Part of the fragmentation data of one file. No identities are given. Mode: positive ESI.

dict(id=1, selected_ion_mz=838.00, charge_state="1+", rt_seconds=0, data=[
    (365.1417,5.5),
    (577.1019,6.3),
    (594.2186,100.0),
    (609.1116,14.3),
    (821.1531,12.1)
])

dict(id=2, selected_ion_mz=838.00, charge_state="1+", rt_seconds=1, data=[
    (365.1383,5.7),
    (577.1033,6.5),
    (594.2128,100.0),
    (609.1127,14.7),
    (821.1550,12.4)
])

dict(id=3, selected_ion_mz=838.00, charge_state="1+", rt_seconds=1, data=[
    (365.1219,5.5),
    (577.1027,6.5),
    (594.2123,100.0),
    (609.1116,14.7),
    (821.1534,12.5)
])

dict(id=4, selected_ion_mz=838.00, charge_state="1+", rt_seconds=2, data=[
    (365.1390,5.7),
    (577.1038,6.5),
    (594.2166,100.0),
    (609.1128,14.6),
    (821.1554,12.4)
])

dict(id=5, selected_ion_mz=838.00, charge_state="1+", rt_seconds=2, data=[
    (365.1386,5.7),
    (577.1024,6.5),
    (594.2125,100.0),
    (609.1117,14.7),
    (821.1539,12.6)
])

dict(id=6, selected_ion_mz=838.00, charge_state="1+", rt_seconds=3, data=[
    (365.1404,5.6),
    (577.1036,6.5),
    (594.2148,100.0),
    (609.1124,14.6),
    (821.1553,12.5)
])

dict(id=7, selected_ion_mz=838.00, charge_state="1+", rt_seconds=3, data=[
    (365.1397,5.6),
    (577.1030,6.4),
    (594.2154,100.0),
    (609.1123,14.4),
    (821.1550,12.4)
])

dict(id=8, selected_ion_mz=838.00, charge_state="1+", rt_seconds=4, data=[
    (365.1417,5.6),
    (577.1064,6.4),
    (594.2208,100.0),
    (609.1154,14.3),
    (821.1591,12.3)
])

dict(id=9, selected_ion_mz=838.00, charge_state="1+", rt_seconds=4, data=[
    (365.1399,5.6),
    (577.1045,6.4),
    (594.2213,100.0),
    (609.1140,14.3),
    (821.1576,12.3)
])

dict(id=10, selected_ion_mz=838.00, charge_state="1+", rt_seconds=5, data=[
    (365.1409,5.6),
    (577.1082,6.4),
    (594.2255,100.0),
    (609.1167,14.3),
    (821.1621,12.2)
])

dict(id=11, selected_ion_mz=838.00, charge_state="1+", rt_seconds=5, data=[
    (365.1367,5.8),
    (577.1024,6.6),
    (594.2140,100.0),
    (609.1113,14.9),
    (821.1548,12.9)
])

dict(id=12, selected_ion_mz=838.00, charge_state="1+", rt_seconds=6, data=[
    (365.1374,5.7),
    (577.1039,6.5),
    (594.2185,100.0),
    (609.1132,14.7),
    (821.1573,12.6)
])

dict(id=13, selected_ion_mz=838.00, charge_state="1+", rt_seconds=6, data=[
    (365.1383,5.7),
    (577.1069,6.5),
    (594.2204,100.0),
    (609.1150,14.6),
    (821.1599,12.6)
])

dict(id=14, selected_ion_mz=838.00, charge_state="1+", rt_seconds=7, data=[
    (365.1371,5.7),
    (577.1064,6.5),
    (594.2208,100.0),
    (609.1144,14.6),
    (821.1595,12.5)
])

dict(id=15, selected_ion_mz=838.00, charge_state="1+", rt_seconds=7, data=[
    (365.1354,5.8),
    (577.1027,6.5),
    (594.2153,100.0),
    (609.1121,14.8),
    (821.1561,12.8)
])

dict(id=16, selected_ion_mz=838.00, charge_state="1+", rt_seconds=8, data=[
    (365.1375,5.7),
    (577.1044,6.5),
    (594.2220,100.0),
    (609.1134,14.6),
    (821.1593,12.5)
])

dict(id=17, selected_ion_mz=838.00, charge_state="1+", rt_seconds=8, data=[
    (365.1375,5.7),
    (577.1030,6.5),
    (594.2220,100.0),
    (609.1116,14.6),
    (821.1562,12.6)
])

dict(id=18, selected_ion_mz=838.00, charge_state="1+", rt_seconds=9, data=[
    (365.1382,5.7),
    (577.1054,6.4),
    (594.2255,100.0),
    (609.1141,14.5),
    (821.1600,12.4)
])

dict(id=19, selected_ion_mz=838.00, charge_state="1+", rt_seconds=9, data=[
    (365.1372,5.7),
    (577.1053,6.4),
    (594.2233,100.0),
    (609.1132,14.5),
    (821.1582,12.5)
])

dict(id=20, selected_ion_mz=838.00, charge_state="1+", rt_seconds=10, data=[
    (365.1363,5.6),
    (577.1033,6.4),
    (594.2242,100.0),
    (609.1116,14.4),
    (821.1555,12.4)
])

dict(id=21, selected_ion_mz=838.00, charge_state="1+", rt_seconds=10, data=[
    (365.1345,5.6),
    (577.0999,6.4),
    (594.2208,100.0),
    (609.1091,14.3),
    (821.1509,12.4)
])

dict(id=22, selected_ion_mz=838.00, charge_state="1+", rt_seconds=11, data=[
    (365.1345,5.6),
    (577.0974,6.4),
    (594.2171,100.0),
    (609.1068,14.4),
    (821.1488,12.4)
])

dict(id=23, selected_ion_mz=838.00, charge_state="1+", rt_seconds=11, data=[
    (365.1379,5.5),
    (577.1019,6.3),
    (594.2249,100.0),
    (609.1111,14.1),
    (821.1541,12.2)
])

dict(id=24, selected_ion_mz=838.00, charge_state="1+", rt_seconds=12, data=[
    (365.1383,5.5),
    (577.1027,6.3),
    (594.2246,100.0),
    (609.1118,14.2),
    (821.1561,12.2)
])

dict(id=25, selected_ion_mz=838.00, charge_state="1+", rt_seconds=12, data=[
    (365.1379,5.5),
    (577.1039,6.2),
    (594.2274,100.0),
    (609.1118,14.1),
    (821.1575,12.1)
])

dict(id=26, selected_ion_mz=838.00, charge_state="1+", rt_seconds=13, data=[
    (365.1375,5.5),
    (577.1016,6.2),
    (594.2263,100.0),
    (609.1105,14.0),
    (821.1553,12.0)
])

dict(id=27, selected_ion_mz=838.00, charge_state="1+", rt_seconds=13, data=[
    (365.1365,5.5),
    (577.1011,6.3),
    (594.2230,100.0),
    (609.1096,14.1),
    (821.1537,12.2)
])

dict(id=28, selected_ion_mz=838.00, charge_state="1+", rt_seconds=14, data=[
    (365.1382,5.5),
    (577.1038,6.2),
    (594.2290,100.0),
    (609.1119,14.0),
    (821.1569,12.0)
])

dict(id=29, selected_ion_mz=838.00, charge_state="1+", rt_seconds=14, data=[
    (365.1379,5.5),
    (577.1007,6.2),
    (594.2247,100.0),
    (609.1091,14.0),
    (821.1538,12.0)
])

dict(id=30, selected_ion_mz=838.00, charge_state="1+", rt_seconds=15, data=[
    (365.1383,5.4),
    (577.1019,6.2),
    (594.2268,100.0),
    (609.1110,13.9),
    (821.1566,11.9)
])

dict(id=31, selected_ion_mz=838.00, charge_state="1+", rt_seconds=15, data=[
    (365.1395,5.4),
    (577.1038,6.1),
    (594.2291,100.0),
    (609.1128,13.8),
    (821.1584,11.8)
])

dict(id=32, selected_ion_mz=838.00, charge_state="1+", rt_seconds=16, data=[
    (365.1377,5.4),
    (577.1010,6.2),
    (594.2235,100.0),
    (609.1102,13.9),
    (821.1547,11.9)
])

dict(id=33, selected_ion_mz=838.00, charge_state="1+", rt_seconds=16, data=[
    (365.1378,5.4),
    (577.1012,6.1),
    (594.2241,100.0),
    (609.1115,13.8),
    (821.1548,11.8)
])

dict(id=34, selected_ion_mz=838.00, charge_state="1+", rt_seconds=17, data=[
    (365.1370,5.4),
    (577.0991,6.1),
    (594.2218,100.0),
    (609.1102,13.8),
    (821.1521,11.9)
])

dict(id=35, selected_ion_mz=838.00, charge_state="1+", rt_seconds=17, data=[
    (365.1370,5.4),
    (577.0998,6.1),
    (594.2234,100.0),
    (609.1110,13.7),
    (821.1519,11.8)
])

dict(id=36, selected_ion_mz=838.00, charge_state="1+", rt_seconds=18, data=[
    (365.1367,5.5),
    (577.0978,6.3),
    (594.2181,100.0),
    (609.1092,14.1),
    (821.1499,12.2)
])

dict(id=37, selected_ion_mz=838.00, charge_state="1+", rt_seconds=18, data=[
    (365.1370,5.5),
    (577.0981,6.2),
    (594.2197,100.0),
    (609.1094,14.0),
    (821.1483,12.1)
])

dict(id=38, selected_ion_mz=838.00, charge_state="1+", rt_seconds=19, data=[
    (365.1205,5.3),
    (577.0969,6.3),
    (594.2158,100.0),
    (609.1080,14.1),
    (821.1462,12.2)
])

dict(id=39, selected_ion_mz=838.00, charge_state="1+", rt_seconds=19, data=[
    (365.1198,5.3),
    (577.0961,6.3),
    (594.2148,100.0),
    (609.1084,14.1),
    (821.1472,12.2)
])

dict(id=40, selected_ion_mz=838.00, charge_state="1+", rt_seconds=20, data=[
    (365.1204,5.3),
    (577.0964,6.3),
    (594.2181,100.0),
    (609.1083,14.0),
    (821.1487,12.1)
])

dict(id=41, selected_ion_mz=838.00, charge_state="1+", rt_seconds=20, data=[
    (365.1366,5.5),
    (577.0962,6.2),
    (594.2192,100.0),
    (609.1085,14.1),
    (821.1495,12.1)
])

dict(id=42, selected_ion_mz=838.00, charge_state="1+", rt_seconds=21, data=[
    (365.1205,5.3),
    (577.0942,6.3),
    (594.2198,100.0),
    (609.1080,14.1),
    (821.1484,12.1)
])

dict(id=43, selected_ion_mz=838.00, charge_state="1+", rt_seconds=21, data=[
    (365.1204,5.3),
    (577.0940,6.3),
    (594.2188,100.0),
    (609.1074,14.0),
    (821.1477,12.1)
])

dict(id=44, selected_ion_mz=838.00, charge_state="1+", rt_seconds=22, data=[
    (365.1210,5.3),
    (577.0948,6.2),
    (594.2205,100.0),
    (609.1081,13.9),
    (821.1493,12.0)
])

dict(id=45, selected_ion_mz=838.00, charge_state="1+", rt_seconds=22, data=[
    (365.1215,5.3),
    (577.0955,6.3),
    (594.2186,100.0),
    (609.1085,14.0),
    (821.1497,12.1)
])

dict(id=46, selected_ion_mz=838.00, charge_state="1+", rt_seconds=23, data=[
    (365.1384,5.4),
    (577.0974,6.2),
    (594.2214,100.0),
    (609.1100,14.0),
    (821.1517,12.0)
])

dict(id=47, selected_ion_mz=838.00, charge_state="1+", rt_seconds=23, data=[
    (365.1365,5.4),
    (577.0948,6.2),
    (594.2198,100.0),
    (609.1371,14.5),
    (821.1488,12.0)
])

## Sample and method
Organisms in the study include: Serratia, Stenotrophomonas, Pantoea, Xenorhabdus
Instrument: LTQ Velos
Preparation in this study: Bacterial isolates grown in culture with and without ferric iron, extracted, fractionated by HPLC, pooled peaks analysed by LC-MS/MS on LTQ Velos.
Run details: material: bacterial culture extract
Data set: Desferrioxamine from 9 bacteria in insects that feed from cycads
Keywords: Desferrioxamines, Cycad, insect
